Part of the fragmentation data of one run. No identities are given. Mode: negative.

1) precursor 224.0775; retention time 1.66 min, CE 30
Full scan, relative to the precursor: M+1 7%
>50%	89.0225,141.9107,150.0404,188.8615
20-50%	78.9572,112.9837,120.9944,122.8922,123.9000,131.0110,134.0455,177.9216,179.9328,186.8638

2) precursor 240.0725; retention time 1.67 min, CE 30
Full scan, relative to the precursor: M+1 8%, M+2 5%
>50%	89.0225,128.0334,150.0402
20-50%	78.9572
5-20%	133.0138,189.9466,195.9227,221.9260
<5%	96.9676,132.0297,150.9230,172.0230,183.8855,196.9316

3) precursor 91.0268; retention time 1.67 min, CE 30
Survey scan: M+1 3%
>50%	91.0267
<5%	65.0127,73.0161,89.0110

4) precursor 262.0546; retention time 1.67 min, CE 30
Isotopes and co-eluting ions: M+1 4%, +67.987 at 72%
>50%	150.0403
20-50%	89.0226
5-20%	133.0137
<5%	151.0451,172.0224,262.0549

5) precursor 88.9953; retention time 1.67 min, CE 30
>50%	71.0119,87.0070
20-50%	60.9912

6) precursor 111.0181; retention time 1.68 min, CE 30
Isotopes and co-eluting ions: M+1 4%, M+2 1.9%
>50%	111.0181
<5%	69.3996

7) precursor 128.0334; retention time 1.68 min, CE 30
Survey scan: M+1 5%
>50%	128.0334
<5%	82.0280,85.0276,101.0223

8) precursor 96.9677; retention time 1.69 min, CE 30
>50%	78.9572
5-20%	96.9678

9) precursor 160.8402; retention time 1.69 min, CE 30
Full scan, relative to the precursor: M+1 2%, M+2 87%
>50%	160.8403
<5%	59.0121,69.0966,73.0277,85.0277,131.0332,143.8634

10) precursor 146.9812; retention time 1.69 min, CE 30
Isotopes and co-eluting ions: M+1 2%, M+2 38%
>50%	89.0225
20-50%	61.9866
5-20%	129.0175
<5%	90.0259,146.9814

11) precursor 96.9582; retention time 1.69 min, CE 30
>50%	78.9572
20-50%	96.9582

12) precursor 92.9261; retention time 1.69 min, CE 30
>50%	92.9262
<5%	66.0330,85.0068

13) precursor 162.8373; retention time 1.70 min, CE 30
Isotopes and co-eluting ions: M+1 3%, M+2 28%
>50%	162.8374
<5%	63.9608,76.9682,79.9554,89.0226,100.0387,119.0481,121.0138

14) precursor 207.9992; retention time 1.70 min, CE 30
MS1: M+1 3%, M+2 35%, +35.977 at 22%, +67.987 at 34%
>50%	150.0403
5-20%	89.0225,96.9677,133.0137
<5%	78.9572,96.9585,151.0449,207.9994

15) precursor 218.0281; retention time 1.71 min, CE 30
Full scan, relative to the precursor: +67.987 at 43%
>50%	150.0403
5-20%	129.8654,133.0137
<5%	89.0226,151.0450,161.8553

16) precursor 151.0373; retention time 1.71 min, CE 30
>50%	134.0180
5-20%	108.0379,109.0220,127.0330,133.0137
<5%	92.9262,107.0345,108.0186,108.0315,126.0290,135.0196

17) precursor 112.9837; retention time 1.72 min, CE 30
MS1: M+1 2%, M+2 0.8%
>50%	68.9939
5-20%	112.9837
<5%	68.2468

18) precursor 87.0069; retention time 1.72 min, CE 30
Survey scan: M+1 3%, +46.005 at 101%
>50%	87.0069
5-20%	69.0824
<5%	51.0258,59.0121

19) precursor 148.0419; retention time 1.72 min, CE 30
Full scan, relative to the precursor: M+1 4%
>50%	89.0226,106.0266
5-20%	69.0454,90.0258,121.0277
<5%	100.0382,130.0210,148.0405

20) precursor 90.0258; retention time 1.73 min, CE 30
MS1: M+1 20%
>50%	90.0259
<5%	60.9913,72.0154,88.0103

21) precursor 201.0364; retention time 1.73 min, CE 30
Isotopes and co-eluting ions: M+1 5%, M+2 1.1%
>50%	89.0225
<5%	88.9862,90.0258,110.9680,201.0367

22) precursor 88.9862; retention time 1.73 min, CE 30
>50%	60.9913,71.0121,87.0069
20-50%	88.9862

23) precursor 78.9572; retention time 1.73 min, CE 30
>50%	78.9572
<5%	63.9607,68.2212

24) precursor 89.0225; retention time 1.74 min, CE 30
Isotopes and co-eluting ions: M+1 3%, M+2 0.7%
>50%	89.0225
<5%	60.9913,71.0121,87.0070

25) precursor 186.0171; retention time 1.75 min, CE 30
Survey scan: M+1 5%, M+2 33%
>50%	150.0403
20-50%	128.0334
5-20%	78.9573,125.0954,133.0138
<5%	115.0189,151.0438

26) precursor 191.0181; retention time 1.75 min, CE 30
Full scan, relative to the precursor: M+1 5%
>50%	111.0069
20-50%	85.0276,87.0069,102.9469
5-20%	129.0174,146.9370,191.0183
<5%	57.0329,78.9573,90.9316,112.0104,145.8605,146.9572,173.0069

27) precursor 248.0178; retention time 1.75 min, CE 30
>50%	96.9678,128.0334
20-50%	78.9572,116.0698
5-20%	68.0682,101.0225,112.9837,158.0807,203.9789,204.9801
<5%	61.9865,68.9938,99.9235,129.0368

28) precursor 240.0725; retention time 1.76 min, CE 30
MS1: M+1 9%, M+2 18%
>50%	89.0225,128.0334
20-50%	150.0402,221.9260
5-20%	69.9103,78.9572,132.0294,189.9452,195.9211,196.9304
<5%	96.9681,133.0139,142.9090,172.0224

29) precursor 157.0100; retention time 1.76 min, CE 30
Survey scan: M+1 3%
>50%	89.0225
5-20%	96.9677
<5%	90.0259

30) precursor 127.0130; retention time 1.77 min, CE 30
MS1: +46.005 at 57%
>50%	82.0279,127.0130
5-20%	84.0438

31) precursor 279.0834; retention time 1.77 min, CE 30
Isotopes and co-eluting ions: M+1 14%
>50%	128.0334
20-50%	78.9572,96.9677
5-20%	150.0403,190.0531,241.9351,243.9332
<5%	129.0365,233.9937,242.9353

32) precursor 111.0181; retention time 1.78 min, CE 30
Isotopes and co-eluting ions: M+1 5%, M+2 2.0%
>50%	111.0181
<5%	69.3988,72.4953,80.1084

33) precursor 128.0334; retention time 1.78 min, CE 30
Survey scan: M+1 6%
>50%	128.0334
<5%	82.0278,84.0435,85.0276,101.0223

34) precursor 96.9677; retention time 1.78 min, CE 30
>50%	78.9572
5-20%	96.9678

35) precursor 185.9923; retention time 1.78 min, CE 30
>50%	128.0334,150.0403
5-20%	78.9572,125.0953,133.0137,185.9926
<5%	96.9675,99.9237,129.0365,142.9622,151.0442

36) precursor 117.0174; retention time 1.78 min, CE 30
>50%	73.0277
20-50%	117.0174
5-20%	72.0073,74.0229,99.0069,99.9239
<5%	59.0120,71.0482,74.0308,100.9239

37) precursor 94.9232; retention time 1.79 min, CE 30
>50%	94.9232
20-50%	67.0284,79.9555
5-20%	67.9999
<5%	53.9428,68.0125

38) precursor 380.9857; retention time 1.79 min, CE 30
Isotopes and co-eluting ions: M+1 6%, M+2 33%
>50%	78.9572,96.9677,323.0273
20-50%	302.0033,345.0088
5-20%	111.0181,138.9784,150.0402,211.0001,230.9523,280.0216,324.0298
<5%	150.9786,380.9819

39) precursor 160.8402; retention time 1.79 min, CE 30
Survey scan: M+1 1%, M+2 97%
>50%	160.8403
<5%	59.0121,73.0277,85.0278,131.0332,143.8633

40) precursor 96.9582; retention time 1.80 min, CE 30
>50%	78.9572
20-50%	96.9582

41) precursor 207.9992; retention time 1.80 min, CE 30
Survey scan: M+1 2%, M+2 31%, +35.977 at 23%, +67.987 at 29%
>50%	150.0403
5-20%	89.0225,96.9677,103.9184,127.8683,133.0137
<5%	78.9572,87.9234,125.8714,151.0448,159.8583,162.8372,163.8453,207.9991

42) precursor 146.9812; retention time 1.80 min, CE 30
>50%	61.9866,89.0225
5-20%	85.0275,100.0381,129.0174
<5%	57.0326,87.9233,90.0257,101.0224,102.9466,103.0377

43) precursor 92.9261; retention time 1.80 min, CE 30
>50%	92.9262
<5%	51.9353,66.0331

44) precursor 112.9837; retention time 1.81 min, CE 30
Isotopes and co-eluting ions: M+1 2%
>50%	68.9940
5-20%	112.9837

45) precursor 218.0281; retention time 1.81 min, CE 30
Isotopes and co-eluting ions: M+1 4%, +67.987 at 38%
>50%	150.0403
5-20%	127.8684,133.0137,159.8581
<5%	129.8653,151.0450,173.9393

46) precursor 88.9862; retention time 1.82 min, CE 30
>50%	60.9913,71.0120
20-50%	69.0793,87.0068,88.9862

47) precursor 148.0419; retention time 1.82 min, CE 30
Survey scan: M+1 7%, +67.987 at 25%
>50%	89.0224,106.0267
20-50%	148.0415
5-20%	55.0379,76.0859,100.0384,121.0275

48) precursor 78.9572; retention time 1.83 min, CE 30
>50%	78.9572
<5%	63.9607

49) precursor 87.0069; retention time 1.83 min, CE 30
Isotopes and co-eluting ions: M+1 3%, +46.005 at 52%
>50%	87.0069
5-20%	69.2216
<5%	55.3351,59.0120,69.1872,72.2308,72.9916,74.1657

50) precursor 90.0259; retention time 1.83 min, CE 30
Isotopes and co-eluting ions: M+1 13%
>50%	90.0259
<5%	60.9912,61.9947,72.0154,88.0103

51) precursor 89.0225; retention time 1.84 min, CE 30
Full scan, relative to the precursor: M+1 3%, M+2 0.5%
>50%	89.0226
5-20%	60.9913
<5%	71.0120,87.0071

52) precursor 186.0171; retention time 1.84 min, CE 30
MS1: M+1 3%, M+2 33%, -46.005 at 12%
>50%	128.0334
5-20%	78.9572,125.0953,150.0403
<5%	99.9239,125.0704,127.0493,129.0368,139.8710,145.0600,157.8812

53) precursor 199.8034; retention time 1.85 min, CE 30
>50%	162.8373,164.8344,199.8034
5-20%	88.9862,89.0225,110.9681
<5%	78.9572,103.9184,124.9991,128.0337,138.0540,143.9081,163.8377,165.8351

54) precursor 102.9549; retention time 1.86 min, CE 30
>50%	57.0329,59.0120,68.0807
20-50%	68.0845
5-20%	72.0073,73.0276,74.0227,74.9600,92.0031,102.9549

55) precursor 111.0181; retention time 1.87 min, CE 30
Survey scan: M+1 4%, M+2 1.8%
>50%	111.0181
<5%	69.4023

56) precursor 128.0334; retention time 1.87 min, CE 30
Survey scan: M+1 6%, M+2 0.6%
>50%	128.0334
<5%	82.0279,85.0275

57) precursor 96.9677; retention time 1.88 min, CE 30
>50%	78.9572
5-20%	96.9678

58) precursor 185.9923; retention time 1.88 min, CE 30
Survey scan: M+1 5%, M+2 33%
>50%	128.0334
5-20%	78.9572,125.0953,150.0403,185.9921
<5%	129.0368,139.8710,145.0598

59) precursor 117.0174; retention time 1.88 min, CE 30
>50%	73.0277
20-50%	117.0174
5-20%	72.0073,74.0230,99.0070,99.9239
<5%	59.0121,71.0483,74.0310

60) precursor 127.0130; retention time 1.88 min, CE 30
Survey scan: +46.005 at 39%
>50%	82.0279,127.0129
20-50%	84.0435
5-20%	123.0239

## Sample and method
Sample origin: Homo sapiens
Study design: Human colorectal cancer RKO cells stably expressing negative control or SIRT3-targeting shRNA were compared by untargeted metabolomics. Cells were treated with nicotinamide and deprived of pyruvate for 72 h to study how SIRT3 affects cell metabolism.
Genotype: SIRT3 knockdown (shSIRT3)
Time: 72 h pyruvate deprivation
Treatment: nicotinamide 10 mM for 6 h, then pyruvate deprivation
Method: negative mode, HSS T3 reversed phase
Material: colorectal cancer cells
Strain: RKO
Study: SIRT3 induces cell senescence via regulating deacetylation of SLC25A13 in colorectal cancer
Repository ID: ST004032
